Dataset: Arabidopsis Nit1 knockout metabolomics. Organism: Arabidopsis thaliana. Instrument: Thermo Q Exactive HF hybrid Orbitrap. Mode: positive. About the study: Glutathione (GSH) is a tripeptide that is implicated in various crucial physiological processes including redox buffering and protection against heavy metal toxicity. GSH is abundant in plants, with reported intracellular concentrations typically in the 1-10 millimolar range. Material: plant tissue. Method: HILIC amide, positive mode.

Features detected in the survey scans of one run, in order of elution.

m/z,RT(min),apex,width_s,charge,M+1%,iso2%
194.1542,8.95,1.3e6,15,-,-,-
77.0225,8.95,1.0e6,3,-,-,-
204.1478,8.96,3.4e6,4,-,-,-
288.0653,8.96,1.9e6,3,-,-,-
74.0965,8.96,1.9e6,26,-,-,-
330.0734,8.96,1.7e6,3,-,-,-
282.1185,8.96,1.3e6,5,-,-,-
232.2023,8.96,1.3e6,5,-,-,-
132.0479,8.96,1.2e6,9,-,-,-
170.0579,8.97,7.8e6,4,1,3,-
291.1191,8.97,6.3e6,5,1,13,-
251.0699,8.97,4.8e6,2,1,9,-
353.1558,8.97,3.6e6,5,1,14,-
325.0436,8.97,3.0e6,3,-,-,-
116.0707,8.97,2.4e6,8,1,10,-
256.1295,8.97,2.3e6,6,1,12,-
77.2806,8.97,1.7e6,6,-,-,-
338.1085,8.97,1.4e6,2,-,-,-
148.0798,8.97,1.2e6,6,-,-,-
296.0978,8.97,1.1e6,3,-,-,-
218.1139,8.97,1.1e6,2,-,-,-
198.0889,8.97,1.1e6,7,-,-,-
205.0823,8.97,5.5e6,9,1,10,-
156.0422,8.97,2.0e6,5,-,-,-
231.0979,8.99,7.1e6,3,1,9,-
273.1084,8.99,2.1e6,5,-,-,-
187.1444,8.99,1.8e6,3,-,-,-
258.1453,9.00,5.9e6,3,1,14,-
353.1242,9.00,5.2e6,5,1,12,-
339.1086,9.00,3.2e6,5,1,13,-
311.1344,9.00,3.0e6,5,1,11,-
491.1578,9.00,1.8e6,3,-,-,-
146.0813,9.00,1.5e6,15,-,-,-
77.2820,9.00,1.0e6,5,-,-,-
746.2361,9.00,1.6e6,3,1,37,-
314.1955,9.01,2.9e6,5,-,-,-
184.7612,9.01,1.8e6,6,-,-,-
288.2288,9.01,1.7e6,3,-,-,-
61.0219,9.01,1.3e6,3,-,-,-
427.1593,9.01,1.3e6,3,-,-,-
